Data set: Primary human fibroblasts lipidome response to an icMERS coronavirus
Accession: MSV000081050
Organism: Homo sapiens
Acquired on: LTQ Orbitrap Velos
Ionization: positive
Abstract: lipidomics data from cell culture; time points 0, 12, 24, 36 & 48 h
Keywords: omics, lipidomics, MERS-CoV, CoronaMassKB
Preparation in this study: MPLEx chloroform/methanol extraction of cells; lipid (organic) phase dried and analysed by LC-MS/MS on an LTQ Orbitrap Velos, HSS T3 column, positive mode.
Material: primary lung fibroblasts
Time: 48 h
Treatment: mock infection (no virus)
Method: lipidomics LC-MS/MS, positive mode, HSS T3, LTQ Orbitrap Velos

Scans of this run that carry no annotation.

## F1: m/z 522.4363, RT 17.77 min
145.008 11
217.019 6
289.102 22
361.268 7
433.301 7
503.771 2
504.811 21
505.445 100

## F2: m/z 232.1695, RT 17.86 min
87.944 24
90.082 8
110.122 18
134.126 12
136.164 45
149.147 42
150.060 20
150.846 16
158.194 26
162.144 11
171.021 10
172.166 44
173.200 7
174.199 100
175.107 25
197.104 25
205.122 39
214.213 100
215.171 63
229.061 31

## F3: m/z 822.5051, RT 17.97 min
700.546 14
701.508 31
804.997 16
805.613 100

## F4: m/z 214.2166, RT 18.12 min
71.026 10
83.055 5
98.134 5
100.080 33
112.103 12
114.103 12
154.101 25
155.160 8
157.105 16
158.072 100
163.986 6
167.199 9
168.080 20
169.162 34
170.118 7
172.117 17
172.888 4
178.220 14
180.198 13
187.156 22
196.166 57
197.090 38

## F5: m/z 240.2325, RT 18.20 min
86.042 63
97.130 5
99.110 6
108.902 7
128.096 16
130.107 7
136.090 10
141.033 4
144.084 15
151.178 15
152.153 43
155.188 37
165.940 4
168.202 7
169.115 43
170.185 14
181.184 38
183.124 27
184.158 9
193.114 11
194.236 30
195.131 32
196.037 11
198.202 9
199.245 4
204.221 9
222.280 92
223.156 100

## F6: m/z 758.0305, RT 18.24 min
184.069 100
281.016 53
282.013 14
340.112 85
341.091 17
413.927 21
429.186 54
445.191 17
453.329 15
503.241 94
544.109 15
608.157 15
626.617 36
639.554 30
645.697 16
646.551 26
649.450 54
655.193 13
673.613 36
694.571 18
698.567 26
701.609 24
711.818 15
714.807 17
720.026 29
722.475 30
739.633 15
741.524 14

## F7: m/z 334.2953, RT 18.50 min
71.051 5
83.097 7
95.075 11
112.938 48
121.118 4
130.998 100
136.149 9
137.087 6
143.126 5
149.096 10
149.875 6
151.109 6
155.081 4
163.175 10
167.098 4
176.048 4
212.146 7
236.175 5
251.147 7
264.278 5
274.278 6
292.221 7
293.179 5
299.360 5
306.133 4
316.373 46
317.374 20
334.292 21

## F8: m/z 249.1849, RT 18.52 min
69.092 3
95.048 5
99.040 2
109.050 6
118.070 33
119.068 5
123.097 13
127.152 10
132.124 100
135.124 14
137.134 9
147.063 4
149.063 8
151.079 9
152.043 3
161.186 11
165.128 22
175.090 8
176.198 6
177.188 5
189.219 7
191.198 13
193.224 16
203.171 7
205.161 9
207.245 3
221.208 10
231.192 81

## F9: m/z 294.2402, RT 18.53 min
128.954 22
174.889 5
182.140 100
206.017 5
217.107 6
276.193 5
294.241 81

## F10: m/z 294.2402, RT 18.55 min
110.043 4
121.112 10
134.111 3
140.148 11
141.118 5
149.054 7
164.144 3
167.215 5
170.167 3
182.184 17
204.110 6
208.173 3
209.030 3
210.245 5
217.249 6
221.145 14
224.276 10
231.213 3
234.224 4
238.165 4
239.047 15
250.199 11
252.184 5
258.148 11
262.245 4
276.199 100
277.226 49
279.205 5

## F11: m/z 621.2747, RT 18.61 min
184.074 3
377.056 7
433.117 12
509.148 16
565.211 100
621.274 99

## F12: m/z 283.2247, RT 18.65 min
80.887 3
109.039 3
111.071 5
123.004 5
125.167 3
133.089 4
138.923 6
143.079 3
151.131 8
153.055 3
163.163 4
165.155 3
167.166 8
177.183 4
185.185 3
195.095 4
207.139 3
209.126 6
223.142 8
225.013 5
227.023 3
241.111 5
247.185 40
251.232 3
255.214 5
265.253 100
266.122 4
283.221 15

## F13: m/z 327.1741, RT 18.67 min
105.008 26
107.058 8
117.137 12
132.983 5
143.097 6
155.120 6
175.019 7
183.031 23
184.135 8
205.174 9
207.152 11
209.148 26
221.177 33
223.174 26
231.147 8
233.251 11
239.215 5
249.123 42
251.007 62
265.239 5
267.176 12
271.123 34
285.300 7
291.290 11
295.318 6
298.359 26
299.335 10
309.202 100

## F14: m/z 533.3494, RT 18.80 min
186.239 8
193.151 7
263.297 7
297.327 8
311.242 11
313.300 13
329.184 11
345.290 8
371.318 9
413.201 47
421.365 17
422.080 9
432.663 12
445.510 8
461.383 10
469.422 8
470.680 17
473.231 46
475.259 100
477.443 16
489.447 10
492.903 10
497.467 18
501.465 17
515.408 99
516.387 36
517.536 10
525.292 17

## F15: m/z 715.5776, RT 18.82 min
408.176 8
463.384 39
546.192 9
567.433 92
569.423 8
573.000 12
585.581 7
586.714 23
589.736 10
595.361 9
611.361 8
613.338 24
622.439 94
623.428 13
630.522 11
639.738 11
644.663 10
652.376 9
657.575 27
658.421 8
669.652 9
670.414 73
671.564 100
689.533 8
690.285 11
697.405 13
698.432 50
699.585 12

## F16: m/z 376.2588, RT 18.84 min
138.989 9
188.223 13
246.255 12
247.136 7
249.110 6
250.228 5
251.314 8
271.320 7
274.070 6
285.050 7
293.141 12
302.130 21
303.219 6
305.330 7
316.316 11
317.266 8
318.282 7
319.334 6
321.167 8
326.053 9
330.320 11
335.310 6
341.257 16
342.120 7
345.299 7
349.246 7
358.324 100
359.242 44

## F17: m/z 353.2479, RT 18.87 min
108.980 4
122.996 10
135.020 5
140.104 3
151.132 6
157.193 3
165.159 3
177.100 3
189.152 3
193.206 4
203.147 9
207.229 7
209.153 3
211.044 3
227.087 28
228.154 3
231.126 44
234.241 3
240.226 3
241.256 5
251.189 4
279.210 5
295.110 5
297.255 6
299.319 3
311.239 5
335.315 100
336.323 6

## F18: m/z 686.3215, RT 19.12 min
243.251 5
341.269 4
355.249 4
429.243 6
430.295 4
431.283 12
434.688 6
436.203 3
477.554 10
483.227 4
491.281 3
519.554 5
535.646 4
568.338 4
588.212 4
599.494 3
601.346 10
605.361 5
610.469 4
621.389 4
628.533 5
629.367 5
640.641 3
641.478 24
642.210 5
648.348 4
668.429 20
669.438 100

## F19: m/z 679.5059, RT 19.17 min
184.099 9
275.194 10
340.398 16
410.755 14
424.140 9
440.354 9
479.488 12
518.456 25
519.453 22
523.954 24
528.644 9
536.573 11
537.328 9
553.554 98
567.681 10
570.442 11
572.917 9
577.547 19
594.562 86
595.246 14
619.814 25
621.186 13
622.306 22
632.882 17
636.523 15
661.622 51
662.651 100
671.265 25

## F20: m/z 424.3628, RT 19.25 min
115.156 5
128.954 9
133.086 100
166.042 6
177.112 18
185.842 6
195.125 8
199.134 12
205.182 6
232.850 6
239.150 41
252.269 29
258.206 6
266.268 7
324.681 6
342.226 7
345.125 7
365.192 19
407.339 11

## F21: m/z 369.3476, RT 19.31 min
88.081 7
106.035 32
107.047 5
147.083 3
149.013 6
183.065 3
195.982 3
197.098 3
204.080 3
211.204 5
225.287 3
247.066 5
263.173 3
269.190 4
281.151 4
285.347 4
308.210 20
309.245 16
312.332 4
313.292 12
323.345 5
327.220 18
333.411 12
337.218 6
338.337 4
341.208 8
351.283 100
352.316 20

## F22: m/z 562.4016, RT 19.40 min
193.084 24
251.904 26
312.819 19
375.249 32
423.297 25
446.258 21
452.160 20
455.080 43
455.853 76
461.259 18
474.831 36
476.683 27
478.192 18
481.254 30
486.383 32
491.463 19
496.915 26
499.419 29
501.025 37
502.314 28
504.559 44
505.582 18
516.714 67
531.733 27
543.794 27
544.564 100
545.402 91
554.020 39

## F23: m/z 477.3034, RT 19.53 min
364.261 7
365.251 11
419.396 6
420.352 36
421.336 100
459.411 5
460.362 4

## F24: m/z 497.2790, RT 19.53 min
120.901 2
167.979 4
184.073 24
185.077 9
186.079 4
204.165 2
319.107 2
330.245 2
385.336 2
415.391 2
437.211 3
441.217 25
442.220 61
461.931 2
497.280 100

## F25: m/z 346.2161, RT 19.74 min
131.085 3
198.189 2
202.225 5
207.182 100
208.096 3
215.184 2
216.156 4
220.101 4
233.221 15
244.285 3
272.338 3
300.347 4
301.995 4
311.191 86
318.396 6
328.343 46
329.328 11

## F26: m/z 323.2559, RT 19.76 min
97.061 11
122.998 11
149.189 8
151.086 5
165.128 7
179.166 7
181.203 9
189.102 5
191.146 6
197.093 5
205.115 7
209.209 5
219.068 11
235.136 4
245.150 14
247.243 4
249.298 5
263.123 14
265.244 12
267.120 19
268.151 7
277.281 7
278.231 6
279.116 5
287.280 16
295.266 4
305.353 100
306.284 5

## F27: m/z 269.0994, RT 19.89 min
107.134 2
109.062 9
111.142 9
123.046 11
125.141 5
127.123 3
135.131 3
137.142 8
149.178 16
151.165 3
163.206 8
165.188 3
167.196 5
177.180 7
193.228 6
205.106 3
211.218 4
213.169 2
227.201 4
233.245 100
237.302 7
251.250 74
252.199 3

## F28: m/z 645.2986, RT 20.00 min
286.990 52
305.983 2
465.235 100
645.298 22

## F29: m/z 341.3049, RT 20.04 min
81.111 7
109.109 10
136.015 12
143.111 6
149.156 12
150.179 8
206.174 15
215.049 7
219.144 23
221.204 6
223.064 6
225.275 8
231.128 7
237.194 9
237.959 7
263.169 7
265.253 9
267.324 20
269.320 14
281.345 16
285.227 30
294.183 8
295.326 13
297.145 8
299.236 17
309.263 12
323.227 100
324.298 14

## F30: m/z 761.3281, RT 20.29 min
184.072 100
185.112 16
227.126 5
236.096 6
357.247 4
424.384 5
438.867 5
476.289 4
481.493 5
501.688 4
570.473 5
576.717 10
623.647 5
645.219 6
657.153 4
658.391 9
669.289 5
676.385 4
677.129 5
700.466 6
701.378 10
705.267 5
708.554 8
716.846 7
725.429 13
731.311 6
743.590 16
744.595 21

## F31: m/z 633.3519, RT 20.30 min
100.075 5
115.039 3
123.117 21
136.052 23
159.065 5
176.092 4
182.154 3
202.108 4
216.123 100
218.131 5
242.138 3
298.201 3
356.230 4
383.254 14
419.231 61
445.247 2
539.331 4
567.367 2
570.351 8
597.374 6
633.352 48

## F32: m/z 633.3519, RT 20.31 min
216.043 23
298.239 3
383.267 9
419.225 44
501.455 4
567.489 5
570.442 3
597.457 100

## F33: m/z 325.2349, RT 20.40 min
109.110 4
123.100 6
138.099 3
143.166 3
152.041 3
163.203 2
165.159 3
169.143 5
171.123 14
179.159 3
181.144 4
183.211 4
191.175 3
205.120 7
207.223 3
221.187 5
223.237 6
239.063 5
241.240 5
247.219 4
251.145 4
253.303 16
265.156 12
267.253 6
269.303 8
279.242 6
307.274 100
308.355 8

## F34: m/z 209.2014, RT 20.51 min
81.043 5
83.095 10
99.085 4
109.144 13
113.033 5
121.087 7
123.104 9
126.141 7
131.121 6
133.012 3
135.086 6
139.172 4
149.059 15
150.071 3
151.111 8
152.134 5
153.143 9
163.180 31
166.063 3
167.100 17
168.102 8
177.160 4
181.062 2
182.232 16
183.201 4
191.181 100
192.157 10

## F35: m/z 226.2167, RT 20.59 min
97.105 4
100.098 18
125.106 5
126.161 3
128.850 4
135.829 6
137.096 4
138.117 5
140.140 18
152.135 2
154.927 4
164.124 15
166.174 54
170.055 2
173.100 7
178.043 2
180.116 4
181.151 3
182.124 2
184.075 15
185.059 4
191.191 14
192.088 6
192.927 9
194.093 8
208.113 100
209.150 59
210.073 9

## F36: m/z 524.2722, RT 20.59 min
104.107 7
105.110 2
124.938 1
133.086 1
167.980 7
184.073 43
185.077 18
185.991 4
186.078 10
459.128 1
463.221 6
481.228 4
506.349 5
524.272 100

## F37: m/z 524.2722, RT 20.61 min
167.945 3
184.014 29
185.077 11
186.068 8
339.383 5
379.374 2
398.378 3
411.381 3
438.766 2
439.483 3
461.401 4
463.271 28
464.390 8
478.117 2
479.245 3
481.285 3
506.393 100
507.458 42

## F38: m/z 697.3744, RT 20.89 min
152.961 3
175.836 3
197.073 4
239.113 3
252.881 3
313.121 5
369.182 43
433.155 12
463.253 3
527.196 6
578.112 4
583.257 19
611.326 68
621.308 6
639.321 100
697.371 31

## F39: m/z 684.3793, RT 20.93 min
179.062 3
181.026 5
189.164 2
197.072 5
235.125 5
253.135 3
271.147 2
313.119 5
331.130 2
369.182 59
377.091 7
387.194 4
433.154 17
485.263 2
527.196 6
555.264 5
583.259 25
611.326 81
621.310 7
639.320 100

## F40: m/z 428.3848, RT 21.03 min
98.984 100
101.948 9
111.044 13
149.044 12
187.858 10
191.798 9
191.810 8
208.953 40
241.106 10
242.220 18
251.777 10
309.279 17
341.015 23
359.030 35
368.914 10

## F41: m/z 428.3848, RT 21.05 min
128.824 5
151.063 5
209.043 10
241.247 8
242.199 7
269.296 15
270.250 16
301.240 5
309.295 9
315.392 5
318.919 49
332.865 5
341.043 59
343.172 10
347.346 6
359.111 17
365.357 47
370.213 6
370.922 7
372.367 10
382.396 10
383.385 100
385.261 5
393.211 10
399.064 5
401.859 8
410.448 22
411.389 26

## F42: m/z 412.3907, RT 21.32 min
183.089 6
197.805 6
238.245 6
284.037 7
290.275 7
295.290 6
301.225 16
309.311 11
312.278 7
321.309 11
326.345 10
327.095 10
328.059 5
329.204 5
335.345 23
349.402 78
354.407 7
355.249 8
356.412 6
367.393 43
369.373 14
370.369 26
376.378 5
377.373 11
380.368 6
394.402 64
395.329 100
396.054 6

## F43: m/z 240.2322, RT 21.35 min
58.036 4
70.966 5
72.009 20
85.108 4
86.089 63
101.103 7
107.086 8
110.021 8
123.154 28
141.087 24
149.178 8
152.994 6
156.016 5
158.192 10
160.177 4
164.174 6
166.086 19
168.118 6
180.109 22
181.082 48
194.150 4
195.137 32
196.006 11
205.261 53
206.167 4
213.097 9
222.133 100
223.215 57

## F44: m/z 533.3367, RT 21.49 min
162.954 2
421.375 8
430.677 2
467.452 5
470.432 4
473.432 6
474.296 10
475.435 7
476.303 3
477.302 2
487.381 3
497.397 100
498.343 4
515.447 13
516.475 7
525.264 6

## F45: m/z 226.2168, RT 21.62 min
86.106 23
100.112 15
123.068 5
124.128 3
136.025 15
138.992 2
140.155 8
150.106 9
152.113 6
163.154 3
165.140 4
166.167 42
168.143 19
169.089 3
180.169 5
181.229 4
184.071 7
191.180 5
192.082 12
193.214 6
199.122 3
206.113 5
208.219 100

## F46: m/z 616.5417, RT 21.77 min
140.092 3
364.386 2
460.452 3
461.469 8
462.493 6
475.438 7
476.446 26
477.519 16
502.476 28
503.492 100
504.468 70
505.548 3
543.586 2
599.530 3
600.591 3
601.639 3
607.939 3

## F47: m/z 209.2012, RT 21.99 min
81.054 3
82.974 2
97.115 4
107.139 3
111.071 14
113.065 10
121.082 7
133.112 2
135.125 15
148.104 3
150.082 11
153.095 24
153.848 3
163.121 19
165.907 15
167.078 13
168.040 25
177.111 4
191.168 100
192.184 6
206.192 11

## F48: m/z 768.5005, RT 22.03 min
166.121 6
198.075 6
324.182 8
355.165 3
371.230 39
397.297 4
399.241 44
400.279 5
406.368 3
453.316 100
454.329 4
481.417 58
482.419 6
571.371 55
572.491 6
599.495 13
627.710 6
656.398 4
693.580 21
705.485 4
709.648 6
711.479 3
714.897 3
721.564 64
722.549 10
736.593 4
742.082 4
751.609 5

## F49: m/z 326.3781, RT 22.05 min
110.114 5
123.046 11
137.124 9
138.030 12
151.063 5
152.152 5
165.188 6
175.167 7
183.178 10
186.156 12
195.140 5
207.094 9
224.234 5
225.206 6
242.282 6
251.038 85
252.181 11
253.225 10
263.261 5
265.274 5
266.208 13
267.273 24
271.227 5
281.279 8
291.314 12
294.223 7
308.357 100
309.358 61

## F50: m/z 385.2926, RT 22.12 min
121.030 6
175.061 8
177.127 4
185.138 5
200.148 100
203.084 5
205.062 4
219.218 10
227.099 7
237.146 5
259.090 9
273.034 5
274.218 5
300.098 12
307.230 6
316.294 12
322.316 5
325.039 19
327.311 15
329.267 22
339.339 8
343.379 16
353.339 11
361.256 20
367.399 84
368.404 18
370.180 5
376.870 6

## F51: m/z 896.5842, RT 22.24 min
215.971 4
298.264 31
399.432 7
406.467 8
481.468 46
499.412 12
581.449 100
582.509 16
599.555 4
612.368 5
614.574 4
640.492 4
642.527 4
663.617 4
682.577 16
699.577 37
700.458 7
711.840 5
757.743 4
764.715 65
765.773 7
810.461 7
811.966 15
821.745 33
822.678 9
835.245 6
838.823 5
865.757 5
